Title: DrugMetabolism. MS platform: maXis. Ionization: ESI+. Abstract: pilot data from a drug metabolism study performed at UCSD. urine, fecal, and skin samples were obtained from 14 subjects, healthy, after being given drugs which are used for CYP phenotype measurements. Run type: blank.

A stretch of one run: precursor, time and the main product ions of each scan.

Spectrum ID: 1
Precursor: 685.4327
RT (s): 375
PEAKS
90.972[6%]
122.010[5%]
174.985[5%]
214.875[5%]
264.832[6%]
295.229[5%]
297.790[5%]
330.917[5%]
331.115[6%]
342.764[6%]
344.765[5%]
346.786[6%]
385.050[5%]
399.345[5%]
424.709[5%]
455.318[7%]
478.765[5%]
481.036[5%]
486.403[6%]
645.973[5%]
683.630[5%]
685.441[100%]
$$$$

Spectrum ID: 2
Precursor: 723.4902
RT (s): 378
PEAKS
222.873[3%]
324.798[3%]
335.821[3%]
357.963[3%]
384.743[3%]
389.289[3%]
495.263[5%]
496.281[4%]
497.305[3%]
551.325[5%]
552.330[4%]
558.901[4%]
607.388[5%]
610.488[3%]
663.456[17%]
664.448[6%]
665.463[4%]
680.049[3%]
685.435[100%]
686.440[31%]
687.448[11%]
721.502[3%]
$$$$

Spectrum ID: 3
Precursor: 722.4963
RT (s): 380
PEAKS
117.088[2%]
241.100[2%]
303.225[2%]
331.900[3%]
364.127[3%]
369.077[2%]
383.150[3%]
439.209[4%]
495.270[10%]
496.263[4%]
551.338[7%]
552.320[4%]
586.827[2%]
607.388[5%]
608.404[5%]
652.025[2%]
663.443[15%]
664.462[12%]
685.434[100%]
686.436[37%]
719.472[2%]
720.380[2%]
$$$$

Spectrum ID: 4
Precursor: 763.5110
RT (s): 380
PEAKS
101.071[100%]
200.100[9%]
217.237[10%]
223.896[7%]
227.982[9%]
233.966[7%]
270.869[9%]
285.032[9%]
353.814[9%]
366.817[8%]
373.832[7%]
391.033[12%]
395.220[7%]
396.345[9%]
423.811[10%]
437.892[10%]
580.834[10%]
620.522[7%]
633.591[10%]
705.435[7%]
729.555[7%]
743.768[7%]
$$$$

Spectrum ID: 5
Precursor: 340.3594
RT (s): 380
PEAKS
80.946[7%]
109.102[15%]
112.109[9%]
128.106[10%]
135.116[9%]
158.023[7%]
191.176[6%]
212.202[7%]
213.216[8%]
259.888[5%]
270.275[8%]
296.120[9%]
321.309[8%]
338.336[13%]
340.360[100%]
$$$$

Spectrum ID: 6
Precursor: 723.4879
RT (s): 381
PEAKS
495.265[4%]
551.329[4%]
553.330[3%]
607.386[6%]
663.451[10%]
664.464[7%]
685.436[100%]
686.441[32%]
687.444[8%]
$$$$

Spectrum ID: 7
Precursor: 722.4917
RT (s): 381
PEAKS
138.904[2%]
198.861[2%]
244.850[3%]
326.800[2%]
344.769[2%]
383.141[3%]
398.851[2%]
495.270[5%]
496.265[6%]
537.611[2%]
551.331[5%]
596.674[2%]
607.390[9%]
608.389[4%]
663.328[3%]
663.457[15%]
664.454[10%]
685.437[100%]
686.433[32%]
703.216[2%]
$$$$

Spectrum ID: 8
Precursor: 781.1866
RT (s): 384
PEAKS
168.065[4%]
208.030[3%]
223.050[3%]
270.980[3%]
282.057[7%]
324.736[3%]
355.074[4%]
356.080[4%]
357.064[4%]
371.100[7%]
372.033[3%]
373.095[3%]
385.147[4%]
445.117[3%]
500.995[3%]
505.114[3%]
508.928[4%]
566.725[3%]
743.197[4%]
743.243[3%]
777.477[5%]
781.185[100%]
$$$$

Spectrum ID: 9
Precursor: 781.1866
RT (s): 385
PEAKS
223.069[7%]
281.049[3%]
283.056[3%]
287.032[2%]
297.081[3%]
301.066[2%]
355.073[5%]
356.080[7%]
357.063[7%]
358.065[3%]
359.033[4%]
371.102[9%]
372.100[5%]
374.104[7%]
407.191[2%]
429.091[5%]
430.088[5%]
431.079[2%]
447.115[6%]
520.137[2%]
749.038[2%]
781.188[100%]
$$$$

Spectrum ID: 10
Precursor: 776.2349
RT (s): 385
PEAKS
149.043[16%]
221.089[14%]
281.048[11%]
282.046[18%]
297.084[23%]
298.082[11%]
300.070[14%]
355.070[78%]
356.070[29%]
359.035[20%]
371.103[100%]
372.110[26%]
373.093[11%]
416.044[11%]
429.092[22%]
430.095[38%]
431.101[15%]
445.128[42%]
446.122[14%]
447.115[13%]
504.107[20%]
520.146[13%]
$$$$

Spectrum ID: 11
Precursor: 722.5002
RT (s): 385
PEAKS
260.144[3%]
277.877[3%]
288.841[3%]
323.904[3%]
333.282[3%]
386.993[4%]
436.776[3%]
437.187[4%]
495.269[9%]
551.328[13%]
553.339[3%]
607.379[7%]
608.398[8%]
663.463[34%]
664.456[18%]
665.480[3%]
667.377[3%]
685.350[3%]
685.439[100%]
686.442[44%]
687.439[4%]
719.506[4%]
$$$$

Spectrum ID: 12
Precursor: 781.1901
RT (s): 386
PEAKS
126.003[3%]
223.062[4%]
281.049[5%]
299.065[5%]
341.025[3%]
355.067[7%]
356.080[4%]
357.067[4%]
358.086[3%]
359.038[2%]
360.030[3%]
371.103[13%]
372.102[7%]
373.100[3%]
400.734[3%]
430.090[2%]
447.119[7%]
449.097[2%]
576.705[2%]
739.756[2%]
779.169[3%]
781.186[100%]
$$$$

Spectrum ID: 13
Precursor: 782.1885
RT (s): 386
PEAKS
149.088[8%]
225.041[6%]
226.956[5%]
285.017[7%]
300.060[5%]
308.975[5%]
312.867[5%]
347.137[7%]
349.894[6%]
355.070[5%]
357.068[11%]
359.076[5%]
360.027[7%]
372.107[8%]
373.103[12%]
425.073[5%]
572.666[6%]
612.997[11%]
613.839[7%]
648.572[7%]
663.451[6%]
782.185[100%]
$$$$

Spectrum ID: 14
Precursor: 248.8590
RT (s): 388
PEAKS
80.947[18%]
82.942[8%]
124.087[100%]
125.093[10%]
148.091[4%]
149.090[8%]
164.106[6%]
165.111[10%]
165.920[7%]
168.160[6%]
190.114[6%]
203.912[10%]
$$$$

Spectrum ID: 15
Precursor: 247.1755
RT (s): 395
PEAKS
80.946[11%]
83.059[5%]
84.081[5%]
107.971[4%]
120.966[4%]
124.010[4%]
124.087[100%]
131.937[4%]
137.014[2%]
148.087[7%]
149.087[3%]
162.999[2%]
165.109[3%]
181.062[4%]
189.116[8%]
206.109[3%]
206.152[6%]
213.008[3%]
214.876[2%]
222.876[4%]
$$$$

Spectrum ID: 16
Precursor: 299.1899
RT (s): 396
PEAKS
96.921[69%]
151.112[71%]
167.139[73%]
184.896[67%]
195.133[82%]
236.976[62%]
253.115[67%]
255.297[100%]
256.261[36%]
272.755[78%]
281.152[78%]
$$$$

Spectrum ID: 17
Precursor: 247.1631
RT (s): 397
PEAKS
80.947[6%]
107.967[6%]
124.087[100%]
125.092[16%]
129.943[3%]
172.167[4%]
218.885[4%]
$$$$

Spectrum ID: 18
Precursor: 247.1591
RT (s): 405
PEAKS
80.950[7%]
85.097[9%]
107.055[7%]
124.062[6%]
124.087[100%]
125.089[14%]
163.964[9%]
166.116[6%]
189.126[8%]
206.140[10%]
235.899[5%]
240.872[4%]
247.163[10%]
$$$$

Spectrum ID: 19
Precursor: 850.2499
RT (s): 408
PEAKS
223.065[16%]
266.998[26%]
268.003[11%]
281.050[14%]
282.057[13%]
285.064[10%]
299.058[16%]
300.062[11%]
341.016[21%]
355.073[84%]
356.077[26%]
357.067[47%]
362.023[10%]
371.103[100%]
372.107[20%]
373.097[24%]
429.095[28%]
431.078[16%]
445.123[48%]
446.119[12%]
503.110[17%]
850.252[24%]
$$$$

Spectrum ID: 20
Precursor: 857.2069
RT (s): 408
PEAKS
132.986[7%]
189.053[7%]
192.905[8%]
223.068[8%]
337.207[6%]
357.075[7%]
358.078[10%]
361.021[7%]
488.747[6%]
501.430[9%]
512.044[7%]
520.903[7%]
551.176[6%]
574.405[7%]
601.086[6%]
673.925[8%]
717.811[6%]
754.936[7%]
854.250[17%]
855.207[92%]
855.679[9%]
857.203[100%]
$$$$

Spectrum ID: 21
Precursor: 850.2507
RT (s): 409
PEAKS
149.046[15%]
157.173[10%]
206.894[16%]
223.067[23%]
281.055[16%]
282.048[10%]
299.072[12%]
328.386[11%]
341.018[21%]
355.072[64%]
356.073[20%]
357.067[13%]
359.032[28%]
371.101[100%]
372.096[21%]
373.100[18%]
445.120[21%]
446.120[17%]
448.125[11%]
504.113[10%]
768.998[18%]
816.201[10%]
$$$$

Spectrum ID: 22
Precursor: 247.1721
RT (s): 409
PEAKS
80.945[21%]
105.979[10%]
124.087[100%]
125.085[9%]
126.155[4%]
136.085[6%]
206.145[6%]
207.129[8%]
232.868[7%]
237.900[10%]
247.169[7%]
$$$$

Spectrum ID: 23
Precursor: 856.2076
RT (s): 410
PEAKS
225.082[6%]
228.893[5%]
281.067[12%]
299.062[9%]
343.016[8%]
355.072[17%]
356.070[10%]
371.104[8%]
372.109[11%]
373.098[15%]
375.097[8%]
431.091[7%]
445.138[7%]
446.129[6%]
447.111[7%]
447.760[6%]
448.116[7%]
500.762[6%]
505.114[9%]
506.736[6%]
522.712[6%]
856.209[100%]
$$$$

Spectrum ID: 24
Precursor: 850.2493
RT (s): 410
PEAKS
141.071[16%]
147.071[36%]
281.054[42%]
297.085[41%]
298.087[23%]
299.062[86%]
300.064[24%]
301.050[20%]
341.019[30%]
355.071[100%]
356.064[36%]
357.064[16%]
359.023[33%]
371.098[84%]
372.110[72%]
373.095[22%]
375.094[17%]
430.094[22%]
431.086[25%]
445.122[56%]
446.140[18%]
457.771[18%]
$$$$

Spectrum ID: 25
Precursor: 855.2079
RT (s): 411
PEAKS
184.884[7%]
242.849[8%]
281.053[9%]
299.062[7%]
355.072[24%]
356.076[17%]
358.081[7%]
366.830[7%]
371.107[11%]
372.100[9%]
373.098[9%]
384.105[7%]
421.188[9%]
447.114[10%]
502.024[8%]
521.142[8%]
541.139[7%]
548.253[8%]
612.727[7%]
632.829[7%]
852.875[7%]
855.205[100%]
$$$$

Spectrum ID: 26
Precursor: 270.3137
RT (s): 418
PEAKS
186.219[10%]
187.218[7%]
230.139[4%]
233.106[7%]
270.318[100%]
$$$$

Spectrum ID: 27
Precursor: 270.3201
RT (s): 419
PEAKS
82.945[56%]
186.224[100%]
230.937[60%]
237.108[56%]
251.266[67%]
254.736[37%]
257.131[44%]
$$$$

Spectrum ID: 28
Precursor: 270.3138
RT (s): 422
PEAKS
80.946[60%]
82.942[92%]
187.223[40%]
189.984[62%]
210.793[70%]
243.255[100%]
252.271[50%]
254.247[60%]
263.203[80%]
$$$$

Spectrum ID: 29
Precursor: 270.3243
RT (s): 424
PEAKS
80.948[61%]
83.085[100%]
186.224[55%]
204.067[93%]
229.122[55%]
254.246[48%]
$$$$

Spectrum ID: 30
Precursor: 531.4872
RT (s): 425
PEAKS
122.934[6%]
187.903[7%]
191.912[6%]
206.901[6%]
208.890[5%]
218.914[5%]
226.949[9%]
264.857[5%]
267.130[5%]
272.873[7%]
272.972[6%]
316.853[5%]
318.786[5%]
346.970[5%]
359.182[5%]
363.794[5%]
368.999[5%]
487.334[5%]
489.798[10%]
503.799[5%]
529.403[6%]
531.492[100%]
$$$$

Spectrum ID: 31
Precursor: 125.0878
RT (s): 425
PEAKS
79.402[10%]
83.061[32%]
91.158[8%]
125.088[100%]
$$$$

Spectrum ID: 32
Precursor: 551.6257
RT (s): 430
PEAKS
80.946[55%]
107.967[73%]
142.942[64%]
208.890[75%]
216.919[93%]
225.865[66%]
248.990[73%]
270.841[82%]
296.266[84%]
301.138[64%]
306.884[57%]
309.211[77%]
343.770[100%]
343.959[82%]
381.172[91%]
382.782[59%]
383.157[70%]
384.917[86%]
437.185[68%]
484.012[77%]
508.009[68%]
549.266[57%]
$$$$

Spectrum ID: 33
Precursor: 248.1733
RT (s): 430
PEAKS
80.947[15%]
107.968[4%]
123.830[3%]
124.086[100%]
125.089[12%]
137.964[3%]
148.089[4%]
164.970[4%]
166.116[4%]
189.116[10%]
206.139[7%]
$$$$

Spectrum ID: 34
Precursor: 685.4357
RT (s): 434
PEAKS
164.959[6%]
216.928[5%]
230.939[5%]
254.826[7%]
283.835[5%]
298.857[6%]
323.155[9%]
327.841[6%]
334.839[5%]
342.778[8%]
347.125[5%]
364.019[5%]
397.771[6%]
420.952[8%]
430.690[6%]
517.098[6%]
552.697[6%]
616.864[6%]
637.824[6%]
683.438[12%]
683.511[6%]
685.439[100%]
$$$$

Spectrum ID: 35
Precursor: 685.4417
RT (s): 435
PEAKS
104.995[9%]
107.964[6%]
132.984[6%]
138.032[6%]
210.891[9%]
216.925[8%]
217.075[6%]
254.816[6%]
296.868[5%]
299.264[6%]
319.047[5%]
341.037[7%]
354.846[5%]
355.063[6%]
357.153[7%]
360.847[5%]
400.726[6%]
419.847[5%]
484.937[6%]
519.200[5%]
627.051[5%]
685.436[100%]
$$$$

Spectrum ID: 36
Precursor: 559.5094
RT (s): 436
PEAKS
80.945[8%]
82.944[8%]
148.982[8%]
161.019[9%]
206.898[6%]
216.932[6%]
218.917[7%]
223.885[13%]
243.949[6%]
259.133[7%]
260.009[9%]
282.953[9%]
294.941[9%]
298.926[10%]
300.128[6%]
311.128[8%]
311.156[8%]
343.219[9%]
381.304[8%]
392.910[6%]
535.870[6%]
559.514[100%]
$$$$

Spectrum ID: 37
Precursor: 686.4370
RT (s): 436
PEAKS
140.073[68%]
157.991[44%]
206.906[44%]
216.937[65%]
219.102[39%]
226.954[50%]
242.845[100%]
242.932[41%]
301.893[44%]
336.858[47%]
344.770[55%]
352.986[48%]
354.751[50%]
355.003[44%]
362.932[47%]
366.195[58%]
369.186[41%]
376.998[45%]
416.777[58%]
519.802[58%]
619.026[42%]
683.428[74%]
$$$$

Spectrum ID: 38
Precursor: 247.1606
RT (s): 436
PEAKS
80.948[16%]
124.087[100%]
125.091[10%]
148.090[11%]
165.113[10%]
172.089[5%]
189.116[6%]
206.143[4%]
235.898[3%]
$$$$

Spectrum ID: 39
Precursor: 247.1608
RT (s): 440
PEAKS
80.946[4%]
85.101[3%]
107.967[2%]
124.087[100%]
125.087[5%]
128.964[3%]
132.987[3%]
147.964[4%]
148.087[8%]
165.114[3%]
204.935[3%]
206.140[13%]
245.101[4%]
$$$$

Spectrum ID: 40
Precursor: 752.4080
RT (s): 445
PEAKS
165.925[9%]
200.951[10%]
202.958[10%]
256.828[9%]
266.852[8%]
353.274[8%]
409.233[8%]
434.125[9%]
440.704[8%]
471.159[10%]
482.849[8%]
490.941[10%]
633.804[8%]
635.008[14%]
677.305[12%]
693.033[9%]
693.344[20%]
695.354[9%]
709.380[100%]
710.385[40%]
711.382[31%]
712.387[15%]
$$$$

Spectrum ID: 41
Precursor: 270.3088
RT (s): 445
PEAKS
80.946[65%]
122.086[50%]
160.962[62%]
176.068[100%]
184.208[54%]
230.140[50%]
268.265[77%]
$$$$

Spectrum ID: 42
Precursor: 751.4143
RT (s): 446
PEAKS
101.072[12%]
158.962[11%]
216.923[38%]
218.924[10%]
226.950[12%]
238.902[10%]
257.959[9%]
272.975[9%]
282.930[10%]
322.932[11%]
420.870[9%]
424.961[11%]
471.155[9%]
552.994[11%]
667.041[9%]
693.337[15%]
694.344[11%]
695.356[36%]
709.384[100%]
710.378[37%]
711.374[41%]
712.388[20%]
$$$$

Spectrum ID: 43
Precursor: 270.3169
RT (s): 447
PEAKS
142.124[5%]
186.221[14%]
187.219[4%]
201.096[5%]
215.140[4%]
230.151[6%]
243.841[3%]
246.991[5%]
254.116[6%]
270.319[100%]
$$$$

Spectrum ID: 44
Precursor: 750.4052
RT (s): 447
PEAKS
158.964[16%]
203.026[10%]
216.924[45%]
217.925[11%]
226.959[12%]
280.892[12%]
299.028[14%]
317.048[11%]
408.834[11%]
410.840[11%]
422.890[17%]
478.839[15%]
482.837[11%]
487.187[23%]
630.304[12%]
682.814[12%]
693.349[30%]
698.878[11%]
707.389[14%]
709.383[100%]
710.383[62%]
711.365[49%]
$$$$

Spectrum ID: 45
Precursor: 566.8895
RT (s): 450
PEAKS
90.975[19%]
158.967[43%]
159.965[8%]
200.953[9%]
226.955[100%]
227.960[14%]
245.911[8%]
268.826[12%]
280.866[10%]
281.302[12%]
310.310[27%]
327.346[18%]
334.178[9%]
362.928[46%]
364.928[11%]
374.896[6%]
430.916[32%]
433.874[12%]
484.724[6%]
501.815[10%]
565.267[10%]
565.353[10%]
$$$$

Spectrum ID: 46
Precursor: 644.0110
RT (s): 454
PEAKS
214.922[11%]
216.891[5%]
217.921[4%]
240.964[11%]
250.933[10%]
366.821[5%]
481.678[9%]
491.198[10%]
506.188[11%]
507.191[6%]
540.534[7%]
540.662[7%]
573.379[10%]
579.194[9%]
586.272[7%]
589.615[7%]
590.757[9%]
637.006[7%]
644.008[100%]
$$$$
